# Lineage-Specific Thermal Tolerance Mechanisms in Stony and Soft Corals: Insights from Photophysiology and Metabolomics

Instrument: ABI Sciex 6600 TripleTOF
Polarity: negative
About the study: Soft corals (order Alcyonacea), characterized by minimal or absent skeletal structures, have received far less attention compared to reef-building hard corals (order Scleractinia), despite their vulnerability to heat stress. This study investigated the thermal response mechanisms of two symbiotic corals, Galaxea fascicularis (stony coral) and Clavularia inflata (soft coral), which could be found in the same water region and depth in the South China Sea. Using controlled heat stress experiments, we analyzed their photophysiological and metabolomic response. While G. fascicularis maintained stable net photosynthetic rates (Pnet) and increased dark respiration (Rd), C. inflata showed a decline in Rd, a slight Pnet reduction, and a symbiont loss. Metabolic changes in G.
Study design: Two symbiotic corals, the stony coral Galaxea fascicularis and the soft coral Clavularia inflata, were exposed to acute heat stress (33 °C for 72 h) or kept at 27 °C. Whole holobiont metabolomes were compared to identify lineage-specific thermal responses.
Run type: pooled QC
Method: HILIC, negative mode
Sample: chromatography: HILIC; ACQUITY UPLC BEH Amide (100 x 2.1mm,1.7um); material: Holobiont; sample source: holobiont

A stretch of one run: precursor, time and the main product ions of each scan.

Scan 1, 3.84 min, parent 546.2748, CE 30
| m/z | Height |
| --- | --- |
| 261.987 | 21 |
| 261.997 | 10 |
| 459.255 | 100 |
| 459.270 | 18 |
| 546.267 | 84 |

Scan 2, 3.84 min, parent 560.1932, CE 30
| m/z | Height |
| --- | --- |
| 59.016 | 12 |
| 152.039 | 84 |
| 226.074 | 100 |

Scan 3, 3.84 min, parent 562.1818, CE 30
| m/z | Height |
| --- | --- |
| 59.015 | 6 |
| 106.978 | 9 |
| 106.986 | 9 |
| 154.033 | 26 |
| 166.055 | 100 |
| 184.063 | 31 |
| 226.075 | 6 |
| 228.057 | 67 |
| 274.043 | 49 |

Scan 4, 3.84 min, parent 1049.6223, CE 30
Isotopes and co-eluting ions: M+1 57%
| m/z | Height |
| --- | --- |
| 559.210 | 7 |
| 769.375 | 5 |
| 787.410 | 3 |
| 795.403 | 5 |
| 813.414 | 8 |
| 1049.629 | 100 |

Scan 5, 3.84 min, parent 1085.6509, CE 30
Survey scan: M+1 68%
| m/z | Height |
| --- | --- |
| 769.395 | 3 |
| 1025.619 | 100 |
| 1025.686 | 2 |
| 1025.716 | 4 |

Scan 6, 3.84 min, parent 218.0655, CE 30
| m/z | Height |
| --- | --- |
| 59.014 | 100 |
| 60.017 | 59 |
| 61.990 | 5 |
| 73.031 | 5 |
| 86.023 | 3 |
| 112.991 | 5 |
| 113.999 | 6 |
| 156.981 | 18 |
| 157.984 | 7 |
| 174.018 | 14 |
| 174.048 | 8 |

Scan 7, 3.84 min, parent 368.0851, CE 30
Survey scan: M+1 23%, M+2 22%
| m/z | Height |
| --- | --- |
| 59.014 | 36 |
| 87.010 | 2 |
| 157.035 | 16 |
| 201.026 | 100 |

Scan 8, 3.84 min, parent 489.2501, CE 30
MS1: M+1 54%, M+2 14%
| m/z | Height |
| --- | --- |
| 415.225 | 100 |
| 445.219 | 44 |
| 445.245 | 67 |

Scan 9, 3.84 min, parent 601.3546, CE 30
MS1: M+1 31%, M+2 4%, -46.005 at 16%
| m/z | Height |
| --- | --- |
| 187.088 | 2 |
| 399.275 | 3 |
| 513.302 | 5 |
| 513.329 | 1 |
| 557.329 | 51 |
| 557.354 | 18 |
| 601.354 | 100 |

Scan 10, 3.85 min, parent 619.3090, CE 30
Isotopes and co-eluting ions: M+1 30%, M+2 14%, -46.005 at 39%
| m/z | Height |
| --- | --- |
| 531.254 | 3 |
| 575.280 | 48 |
| 601.314 | 1 |
| 619.316 | 100 |

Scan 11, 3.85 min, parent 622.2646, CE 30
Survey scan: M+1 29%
| m/z | Height |
| --- | --- |
| 295.981 | 14 |
| 562.243 | 21 |
| 578.244 | 17 |
| 578.298 | 6 |
| 619.322 | 2 |
| 622.263 | 100 |

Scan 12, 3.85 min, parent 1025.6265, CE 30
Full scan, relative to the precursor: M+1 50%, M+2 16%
| m/z | Height |
| --- | --- |
| 541.175 | 6 |
| 559.174 | 5 |
| 577.191 | 2 |
| 647.311 | 7 |
| 647.340 | 2 |
| 769.381 | 5 |
| 769.399 | 2 |
| 797.414 | 8 |
| 797.444 | 1 |
| 1025.634 | 100 |

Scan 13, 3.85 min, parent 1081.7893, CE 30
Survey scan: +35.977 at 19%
| m/z | Height |
| --- | --- |
| 1025.617 | 16 |
| 1081.780 | 100 |

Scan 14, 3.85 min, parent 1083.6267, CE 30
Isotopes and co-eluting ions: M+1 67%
| m/z | Height |
| --- | --- |
| 397.132 | 2 |
| 651.364 | 2 |
| 769.367 | 5 |
| 795.403 | 4 |
| 1023.614 | 100 |

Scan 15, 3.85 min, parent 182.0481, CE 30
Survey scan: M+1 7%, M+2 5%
| m/z | Height |
| --- | --- |
| 79.957 | 100 |
| 80.967 | 23 |
| 136.989 | 18 |
| 136.996 | 9 |

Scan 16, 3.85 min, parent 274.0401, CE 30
| m/z | Height |
| --- | --- |
| 79.955 | 10 |
| 106.978 | 100 |

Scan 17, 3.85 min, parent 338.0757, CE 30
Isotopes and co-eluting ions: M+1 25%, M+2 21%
| m/z | Height |
| --- | --- |
| 59.013 | 60 |
| 136.990 | 100 |
| 141.017 | 25 |
| 162.952 | 27 |
| 171.106 | 19 |
| 248.974 | 34 |
| 248.983 | 11 |

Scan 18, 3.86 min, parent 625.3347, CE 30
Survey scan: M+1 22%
| m/z | Height |
| --- | --- |
| 309.271 | 12 |
| 625.337 | 100 |

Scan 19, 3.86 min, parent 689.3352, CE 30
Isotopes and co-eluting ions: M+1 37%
| m/z | Height |
| --- | --- |
| 179.060 | 24 |
| 291.190 | 38 |
| 415.142 | 100 |
| 435.243 | 37 |
| 522.264 | 10 |
| 522.300 | 92 |

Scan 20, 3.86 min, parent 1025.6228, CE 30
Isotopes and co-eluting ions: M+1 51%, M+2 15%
| m/z | Height |
| --- | --- |
| 397.140 | 1 |
| 541.167 | 4 |
| 559.198 | 4 |
| 561.205 | 1 |
| 769.367 | 4 |
| 769.392 | 6 |
| 771.401 | 1 |
| 787.352 | 1 |
| 787.400 | 3 |
| 797.376 | 1 |
| 797.406 | 7 |
| 797.445 | 2 |
| 815.383 | 1 |
| 815.423 | 2 |
| 1022.371 | 2 |
| 1025.626 | 100 |

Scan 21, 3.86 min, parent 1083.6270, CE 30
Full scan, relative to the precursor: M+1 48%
| m/z | Height |
| --- | --- |
| 787.393 | 2 |
| 1023.613 | 100 |

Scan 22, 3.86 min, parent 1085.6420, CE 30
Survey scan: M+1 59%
| m/z | Height |
| --- | --- |
| 769.389 | 2 |
| 1025.632 | 100 |

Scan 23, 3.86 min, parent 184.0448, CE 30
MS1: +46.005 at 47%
| m/z | Height |
| --- | --- |
| 81.953 | 100 |

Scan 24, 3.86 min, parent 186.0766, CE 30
| m/z | Height |
| --- | --- |
| 42.000 | 43 |
| 99.007 | 100 |

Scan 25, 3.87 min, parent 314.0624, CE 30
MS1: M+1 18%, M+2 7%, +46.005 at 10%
| m/z | Height |
| --- | --- |
| 78.958 | 100 |
| 171.005 | 98 |

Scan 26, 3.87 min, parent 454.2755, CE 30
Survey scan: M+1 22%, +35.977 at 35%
| m/z | Height |
| --- | --- |
| 182.049 | 53 |
| 368.280 | 19 |
| 412.266 | 100 |

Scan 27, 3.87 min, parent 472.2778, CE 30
| m/z | Height |
| --- | --- |
| 428.245 | 100 |

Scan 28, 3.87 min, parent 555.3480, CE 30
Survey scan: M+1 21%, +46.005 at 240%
| m/z | Height |
| --- | --- |
| 271.184 | 13 |
| 423.293 | 15 |
| 511.341 | 4 |
| 528.318 | 16 |
| 555.354 | 100 |

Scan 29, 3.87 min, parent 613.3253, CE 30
| m/z | Height |
| --- | --- |
| 315.051 | 24 |
| 569.287 | 24 |
| 613.321 | 100 |

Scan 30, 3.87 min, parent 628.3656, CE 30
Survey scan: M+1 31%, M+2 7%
| m/z | Height |
| --- | --- |
| 300.160 | 1 |
| 598.352 | 14 |
| 610.357 | 6 |
| 628.368 | 100 |
